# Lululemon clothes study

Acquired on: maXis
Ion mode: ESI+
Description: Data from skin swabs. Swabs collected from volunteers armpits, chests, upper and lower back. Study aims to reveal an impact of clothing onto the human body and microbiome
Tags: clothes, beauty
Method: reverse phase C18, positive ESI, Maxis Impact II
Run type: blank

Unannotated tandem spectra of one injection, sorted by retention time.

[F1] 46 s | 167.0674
data <- data.frame(mz = c(84.9588, 125.9833, 130.9603, 132.9000, 140.9504, 144.0025, 148.9772, 158.0190, 162.0092, 163.0146, 167.0677),
  intensity = c(16, 8, 11, 10, 13, 7, 14, 13, 22, 11, 100))

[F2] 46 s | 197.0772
data <- data.frame(mz = c(95.0498, 174.9686, 175.9598, 179.9927, 181.1247, 181.1702, 188.0591, 192.9793),
  intensity = c(70, 62, 81, 76, 100, 81, 57, 41))

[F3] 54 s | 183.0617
data <- data.frame(mz = c(97.9667, 98.9706, 102.0894, 115.9752, 118.9298, 125.0931, 131.9742, 133.9790, 159.9424, 159.9684, 160.0054, 165.0909, 169.0342, 183.0615),
  intensity = c(19, 19, 21, 29, 19, 20, 17, 16, 20, 45, 25, 23, 32, 100))

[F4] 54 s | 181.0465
data <- data.frame(mz = c(87.0423, 97.9707, 99.0470, 100.9877, 118.9450, 127.0069, 131.9753, 135.0807, 158.0641, 159.9686, 172.0379, 176.9625, 179.0269, 181.0453),
  intensity = c(21, 27, 36, 24, 21, 21, 22, 22, 26, 100, 27, 24, 21, 47))

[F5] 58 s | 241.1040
data <- data.frame(mz = c(124.9705, 159.9524, 163.0806, 182.0826, 184.9341, 198.0778, 218.0273, 223.0936, 241.1060),
  intensity = c(14, 21, 16, 36, 31, 23, 24, 23, 100))

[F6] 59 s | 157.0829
data <- data.frame(mz = c(140.0651, 141.0903, 157.0811),
  intensity = c(14, 28, 100))

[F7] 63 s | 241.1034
data <- data.frame(mz = c(119.0797, 123.1163, 125.0975, 129.0574, 164.1607, 167.1056, 172.0561, 181.0335, 181.0791, 183.0970, 183.1403, 219.9371, 239.0871, 241.1013),
  intensity = c(18, 18, 25, 21, 23, 18, 24, 25, 19, 18, 20, 23, 21, 100))

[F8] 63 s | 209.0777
data <- data.frame(mz = c(95.0536, 149.0629, 149.1254, 165.1137, 189.9974, 191.0639, 192.0838, 192.9542, 207.0966, 209.0798),
  intensity = c(16, 19, 10, 11, 12, 14, 14, 12, 14, 100))

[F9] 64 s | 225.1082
data <- data.frame(mz = c(83.8904, 113.9615, 131.0741, 131.9717, 159.9674, 173.0606, 179.9765, 189.0324, 189.0954, 203.0215, 207.0673, 225.1099),
  intensity = c(3, 16, 19, 20, 18, 21, 14, 13, 15, 16, 12, 100))

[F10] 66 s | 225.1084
data <- data.frame(mz = c(113.9616, 149.0890, 158.1992, 159.9700, 161.8470, 195.1236, 206.9821, 207.9459, 209.1394, 225.1116),
  intensity = c(10, 23, 14, 14, 14, 27, 23, 29, 23, 100))

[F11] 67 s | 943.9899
data <- data.frame(mz = c(407.2340, 471.3232, 627.9543, 635.8739, 739.8958, 756.1209, 830.5911, 943.9959),
  intensity = c(25, 25, 14, 12, 16, 5, 5, 100))

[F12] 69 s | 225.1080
data <- data.frame(mz = c(106.9696, 113.9596, 156.8073, 157.0867, 163.0452, 207.0655, 225.1103),
  intensity = c(14, 8, 12, 24, 27, 18, 100))

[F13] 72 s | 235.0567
data <- data.frame(mz = c(99.0439, 111.0404, 113.0557, 189.1147, 201.2182, 213.0921, 219.0166, 222.8410, 235.0578),
  intensity = c(18, 19, 17, 19, 12, 18, 20, 24, 100))

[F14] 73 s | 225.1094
data <- data.frame(mz = c(96.9993, 116.9725, 124.0439, 143.0649, 162.9917, 195.1682, 209.1942, 221.0697, 225.1083),
  intensity = c(23, 21, 26, 21, 14, 18, 30, 18, 100))

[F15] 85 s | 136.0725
data <- data.frame(mz = c(136.0716),
  intensity = c(100))

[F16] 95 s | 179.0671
data <- data.frame(mz = c(109.0640, 120.0901, 143.9953, 147.0462, 160.9633, 162.0167, 179.0647),
  intensity = c(24, 16, 21, 24, 18, 19, 100))

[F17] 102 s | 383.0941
data <- data.frame(mz = c(182.0855, 184.1093, 207.1084, 209.0763, 221.0402, 223.0582, 223.0909, 225.1114, 233.0481, 296.1972, 341.0851, 367.1714, 381.1035, 383.0951),
  intensity = c(16, 29, 15, 12, 19, 15, 13, 31, 16, 18, 13, 11, 18, 100))

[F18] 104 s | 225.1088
data <- data.frame(mz = c(109.1017, 121.0592, 135.0555, 159.9720, 191.0700, 207.0887, 209.0075, 225.1122),
  intensity = c(8, 18, 9, 12, 16, 9, 9, 100))

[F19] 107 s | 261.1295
data <- data.frame(mz = c(113.0620, 149.0915, 176.9995, 183.0891, 201.0092, 220.0109, 221.0756, 225.0701, 233.0692, 235.0802, 237.0261, 242.0841, 242.9649),
  intensity = c(70, 52, 50, 59, 48, 35, 100, 65, 41, 57, 63, 50, 59))

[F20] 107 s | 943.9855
data <- data.frame(mz = c(497.8076, 533.6110, 565.9765, 590.7065, 617.8301, 625.8652, 633.0549, 654.6718, 655.0693, 676.4755, 747.3250, 782.9744, 801.8547, 943.9957),
  intensity = c(17, 22, 17, 24, 19, 23, 31, 18, 18, 28, 24, 17, 31, 100))

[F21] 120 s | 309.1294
data <- data.frame(mz = c(123.0411, 147.0824, 149.0914, 193.0844, 205.0442, 224.1001, 231.0245, 237.0230, 259.0796, 272.0929, 286.9883, 293.0453, 307.0950, 309.1290),
  intensity = c(13, 13, 11, 9, 16, 9, 12, 12, 8, 10, 11, 13, 11, 100))

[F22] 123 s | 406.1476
data <- data.frame(mz = c(151.0385, 161.0591, 179.0751, 222.0394, 225.1244, 269.0829, 273.0206, 291.0801, 303.0873, 304.0427, 316.0841, 340.1850, 388.4479, 404.1063),
  intensity = c(48, 45, 28, 33, 28, 31, 29, 31, 100, 29, 29, 27, 30, 30))

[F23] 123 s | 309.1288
data <- data.frame(mz = c(171.1017, 179.1071, 189.1260, 190.9076, 219.1496, 244.0219, 249.0719, 254.0688, 291.1943, 306.1089, 307.2074, 309.1309),
  intensity = c(19, 12, 19, 11, 12, 13, 15, 14, 20, 6, 14, 100))

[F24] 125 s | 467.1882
data <- data.frame(mz = c(136.0731, 251.0932, 253.1106, 265.1020, 268.1522, 283.1250, 288.1242, 297.0990, 308.9895, 329.1675, 350.0956, 356.9515, 359.8167, 467.1871),
  intensity = c(17, 13, 13, 14, 17, 16, 16, 13, 13, 16, 18, 18, 16, 100))

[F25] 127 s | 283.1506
data <- data.frame(mz = c(125.0596, 170.0585, 181.0175, 202.0638, 213.0747, 213.9185, 216.0413, 239.0602, 241.0380, 244.0402, 263.8940, 265.1484, 267.1325, 283.1484),
  intensity = c(22, 22, 27, 30, 32, 22, 28, 28, 33, 27, 24, 24, 30, 100))

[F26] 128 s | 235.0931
data <- data.frame(mz = c(107.0129, 113.0579, 150.0074, 172.9561, 175.1394, 182.1125, 204.0106, 207.0512, 212.9586, 219.1200, 221.0729, 232.0066, 233.0756, 235.0935),
  intensity = c(14, 14, 24, 12, 15, 15, 14, 15, 14, 18, 20, 18, 15, 100))

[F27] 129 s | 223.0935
data <- data.frame(mz = c(109.0309, 111.0090, 132.0062, 139.0348, 150.0122, 159.9652, 170.0949, 183.0111, 186.9684, 196.8524, 205.0843, 207.0999, 209.0619, 223.0952),
  intensity = c(13, 12, 11, 14, 21, 13, 13, 23, 16, 17, 12, 18, 11, 100))

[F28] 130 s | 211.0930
data <- data.frame(mz = c(98.0614, 98.9786, 105.0341, 109.0641, 129.0892, 140.0464, 140.1053, 149.0576, 155.0739, 163.0452, 170.0378, 192.1393, 193.0929, 211.0904),
  intensity = c(10, 13, 14, 16, 11, 27, 14, 15, 14, 17, 15, 16, 24, 100))

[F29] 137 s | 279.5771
data <- data.frame(mz = c(97.9687, 156.0201, 169.0471, 185.0802, 193.0651, 203.0242, 204.9986, 223.0521, 232.0580, 259.0656, 261.0312, 268.0693, 269.0763, 277.0739),
  intensity = c(25, 20, 27, 100, 20, 40, 21, 26, 26, 83, 20, 98, 20, 41))

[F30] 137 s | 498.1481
data <- data.frame(mz = c(133.0455, 185.0804, 203.0247, 209.0804, 223.0525, 227.0894, 259.0596, 268.0726, 281.1005, 299.1080, 317.0866, 317.1239, 403.0928, 498.1533),
  intensity = c(9, 100, 10, 20, 13, 14, 13, 10, 21, 10, 9, 14, 11, 99))

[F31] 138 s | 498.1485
data <- data.frame(mz = c(115.0355, 170.0591, 185.0779, 211.0501, 219.0222, 227.0921, 228.0945, 233.8479, 251.1258, 267.1435, 269.1392, 333.0555, 445.0930, 498.1483),
  intensity = c(45, 40, 100, 41, 46, 50, 55, 58, 74, 45, 76, 41, 52, 69))

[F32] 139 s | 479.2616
data <- data.frame(mz = c(117.0519, 123.0432, 133.0398, 185.0801, 233.0810, 235.1011, 241.1426, 251.1249, 252.1317, 262.0946, 282.1369, 325.0753, 384.6564, 477.1250),
  intensity = c(14, 14, 15, 34, 14, 30, 15, 100, 16, 18, 14, 14, 14, 14))

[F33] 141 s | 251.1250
data <- data.frame(mz = c(121.0676, 130.1456, 158.0564, 173.0972, 173.1575, 177.0311, 187.0498, 193.0621, 198.9335, 219.1255, 234.9548, 237.0198, 241.0779, 251.1257),
  intensity = c(4, 4, 6, 4, 3, 4, 4, 5, 3, 4, 3, 3, 4, 100))

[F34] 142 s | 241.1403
data <- data.frame(mz = c(98.9766, 123.0634, 125.0575, 134.1012, 149.0090, 167.1032, 212.0934, 219.0434, 223.0969, 223.1230, 230.9310, 231.0793, 232.9236, 241.1402),
  intensity = c(13, 13, 12, 13, 13, 14, 15, 21, 12, 12, 16, 14, 13, 100))

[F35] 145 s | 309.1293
data <- data.frame(mz = c(115.1019, 123.0766, 125.0953, 166.0827, 179.0723, 197.0788, 199.0647, 200.9811, 212.0499, 243.0562, 259.0286, 275.0775, 295.1288, 309.1298),
  intensity = c(12, 13, 16, 11, 12, 11, 12, 12, 12, 20, 12, 13, 13, 100))

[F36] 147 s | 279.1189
data <- data.frame(mz = c(95.0752, 108.0579, 123.0817, 125.0932, 141.0889, 197.1124, 204.0704, 209.1484, 217.1142, 225.0555, 243.1205, 251.0432, 268.0743, 279.1213),
  intensity = c(17, 19, 16, 17, 15, 16, 21, 16, 19, 16, 17, 17, 19, 100))

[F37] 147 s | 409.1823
data <- data.frame(mz = c(124.0419, 167.0723, 199.1447, 215.0241, 225.1033, 234.9950, 239.0605, 268.0874, 274.0844, 275.1668, 292.8788, 305.1339, 325.0477, 409.1838),
  intensity = c(20, 18, 21, 20, 17, 18, 17, 34, 23, 20, 20, 20, 19, 100))

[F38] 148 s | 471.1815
data <- data.frame(mz = c(148.0794, 203.0588, 211.0853, 230.0844, 234.0850, 260.0167, 267.1229, 283.1908, 284.1550, 309.1218, 340.0744, 369.1202, 442.2236, 471.1825),
  intensity = c(21, 21, 30, 25, 29, 19, 25, 24, 22, 26, 20, 23, 23, 100))

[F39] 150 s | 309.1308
data <- data.frame(mz = c(101.0598, 117.0910, 212.1136, 223.0730, 249.1565, 250.0531, 260.9584, 266.1018, 267.1164, 271.0528, 295.0125, 298.0894, 307.1267, 309.1298),
  intensity = c(13, 16, 13, 13, 15, 15, 20, 13, 16, 15, 14, 17, 17, 100))

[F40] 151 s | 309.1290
data <- data.frame(mz = c(85.0272, 101.0606, 111.0489, 144.9913, 152.0779, 156.0999, 165.0910, 188.0838, 195.0683, 267.1490, 291.1247, 298.1198, 307.1466, 309.1298),
  intensity = c(18, 17, 16, 18, 16, 17, 18, 20, 19, 17, 20, 18, 20, 100))

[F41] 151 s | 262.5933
data <- data.frame(mz = c(98.9791, 147.0802, 149.0965, 158.0517, 158.9945, 177.0087, 191.0665, 203.0446, 218.0675, 227.0782, 229.1388, 233.0695, 251.0871, 260.0949),
  intensity = c(36, 28, 28, 20, 29, 24, 20, 19, 24, 25, 21, 20, 100, 42))

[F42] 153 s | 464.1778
data <- data.frame(mz = c(95.0518, 125.0998, 162.0702, 189.0930, 197.0593, 229.1188, 265.1389, 267.1623, 283.1583, 347.1660, 355.1070, 356.1510, 379.0693, 411.1018),
  intensity = c(55, 55, 52, 65, 53, 52, 100, 50, 50, 69, 77, 63, 55, 56))

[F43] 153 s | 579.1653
data <- data.frame(mz = c(206.0523, 233.0452, 237.0448, 251.1300, 255.1300, 264.9662, 267.1133, 267.1552, 303.0190, 321.1299, 323.1508, 358.0364, 365.1460, 561.5750),
  intensity = c(21, 24, 21, 43, 21, 20, 29, 100, 20, 33, 31, 20, 24, 21))

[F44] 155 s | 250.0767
data <- data.frame(mz = c(85.0656, 98.9759, 107.0511, 110.0123, 115.0406, 159.0344, 164.0305, 176.0337, 183.0001, 184.1252, 193.0618, 201.0063, 202.0721, 250.0761),
  intensity = c(21, 29, 29, 23, 20, 21, 23, 22, 20, 30, 84, 44, 23, 100))

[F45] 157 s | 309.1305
data <- data.frame(mz = c(125.0528, 139.1145, 175.1325, 183.1025, 185.0587, 185.1210, 187.0743, 201.0853, 228.0586, 228.1759, 267.0444, 273.1977, 290.1411, 309.1310),
  intensity = c(13, 15, 14, 13, 11, 13, 21, 12, 13, 13, 18, 11, 13, 100))

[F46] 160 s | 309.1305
data <- data.frame(mz = c(117.0565, 119.0494, 158.0942, 173.1001, 175.0339, 181.0470, 183.1027, 203.1439, 220.0879, 234.0811, 289.0773, 294.1546, 307.1364, 309.1293),
  intensity = c(10, 10, 13, 11, 10, 10, 10, 14, 12, 16, 10, 13, 10, 100))

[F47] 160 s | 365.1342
data <- data.frame(mz = c(97.0916, 116.1169, 133.0287, 149.0503, 151.9306, 170.0637, 182.1178, 196.1098, 208.9956, 213.0412, 234.1275, 327.1152, 328.1028, 365.1370),
  intensity = c(36, 27, 27, 27, 28, 32, 42, 34, 31, 30, 100, 27, 35, 54))

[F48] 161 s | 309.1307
data <- data.frame(mz = c(101.0637, 149.1328, 153.0198, 161.1030, 207.0996, 211.0735, 219.0696, 222.1161, 229.0853, 237.0230, 243.0921, 263.1471, 307.1524, 309.1328),
  intensity = c(13, 12, 13, 15, 18, 12, 13, 17, 12, 12, 17, 13, 15, 100))

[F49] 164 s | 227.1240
data <- data.frame(mz = c(109.0640, 109.0952, 119.0862, 126.0928, 151.1068, 182.0800, 191.1467, 193.0844, 199.0713, 203.0926, 209.1049, 209.1452, 211.1285, 227.1251),
  intensity = c(8, 6, 8, 7, 7, 9, 12, 9, 10, 9, 9, 7, 7, 100))

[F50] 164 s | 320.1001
data <- data.frame(mz = c(107.0498, 145.0655, 155.0267, 158.9942, 174.9716, 181.0576, 187.0744, 189.0489, 206.0578, 231.0579, 237.0659, 301.0674, 311.0372, 320.0998),
  intensity = c(52, 54, 67, 63, 60, 69, 69, 66, 55, 54, 51, 63, 54, 100))

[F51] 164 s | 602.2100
data <- data.frame(mz = c(187.0798, 190.0552, 204.0985, 209.1135, 249.1113, 250.1150, 251.1294, 267.1214, 289.0872, 305.1056, 462.1183, 522.1949, 575.1833, 602.2167),
  intensity = c(12, 12, 11, 11, 100, 15, 19, 33, 14, 18, 11, 11, 13, 33))

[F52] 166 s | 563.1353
data <- data.frame(mz = c(143.1053, 151.0382, 265.1441, 267.1507, 288.1871, 291.0441, 308.1548, 321.1326, 337.1075, 365.0836, 409.0888, 455.0160, 553.1631, 563.1358),
  intensity = c(14, 18, 15, 15, 16, 16, 20, 40, 17, 28, 15, 14, 19, 100))

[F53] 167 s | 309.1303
data <- data.frame(mz = c(109.0993, 138.0570, 174.0653, 181.0601, 235.9845, 241.0871, 270.0630, 277.0688, 279.0580, 290.0878, 291.0914, 299.0550, 307.1445, 309.1310),
  intensity = c(20, 18, 16, 16, 15, 19, 24, 17, 16, 38, 17, 20, 28, 100))

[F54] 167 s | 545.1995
data <- data.frame(mz = c(137.0574, 145.0461, 249.1465, 281.1335, 301.0903, 319.1140, 323.1573, 337.1091, 338.1044, 365.0596, 425.2108, 461.1575, 542.2382, 545.1948),
  intensity = c(17, 15, 16, 17, 15, 18, 26, 23, 16, 21, 18, 20, 19, 100))

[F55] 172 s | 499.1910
data <- data.frame(mz = c(181.0514, 191.0560, 241.1044, 254.0558, 263.1215, 283.1501, 293.0865, 328.0956, 343.1010, 343.1225, 373.1138, 407.1219, 488.1600, 499.1913),
  intensity = c(80, 37, 62, 27, 27, 42, 27, 28, 48, 36, 43, 28, 37, 100))

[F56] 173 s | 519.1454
data <- data.frame(mz = c(95.0109, 181.0519, 184.1225, 227.1272, 264.9981, 283.1502, 297.1641, 325.2006, 335.0357, 337.0910, 365.0859, 395.1124, 425.1495, 519.1475),
  intensity = c(10, 23, 9, 9, 10, 9, 9, 10, 10, 9, 11, 12, 10, 100))

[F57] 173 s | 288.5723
data <- data.frame(mz = c(135.0806, 181.0491, 182.0590, 189.0899, 201.0064, 217.1238, 219.0153, 235.1291, 236.1346, 253.1471, 255.0563, 270.1188, 279.0638, 286.0641),
  intensity = c(16, 100, 19, 17, 19, 19, 17, 17, 19, 25, 16, 16, 17, 18))

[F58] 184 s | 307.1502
data <- data.frame(mz = c(111.0782, 211.0822, 226.0813, 243.1294, 245.1021, 246.1008, 248.0416, 263.1070, 266.0464, 288.0858, 291.1022, 295.0089, 305.1245, 307.1510),
  intensity = c(13, 11, 10, 11, 11, 9, 9, 8, 8, 9, 19, 9, 12, 100))

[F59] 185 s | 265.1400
data <- data.frame(mz = c(105.0708, 111.0804, 141.0617, 165.0910, 173.0581, 205.0887, 209.1215, 215.0533, 217.0799, 223.0929, 231.0521, 235.0988, 249.1503, 265.1416),
  intensity = c(4, 4, 4, 4, 6, 8, 5, 3, 4, 3, 3, 3, 4, 100))

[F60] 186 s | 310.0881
data <- data.frame(mz = c(110.9524, 121.1029, 177.1216, 191.1414, 200.1126, 223.1148, 227.0586, 245.0681, 251.1094, 263.0807, 291.1576, 292.1226, 308.1556, 310.0924),
  intensity = c(83, 65, 65, 67, 65, 75, 69, 88, 67, 100, 88, 79, 81, 88))
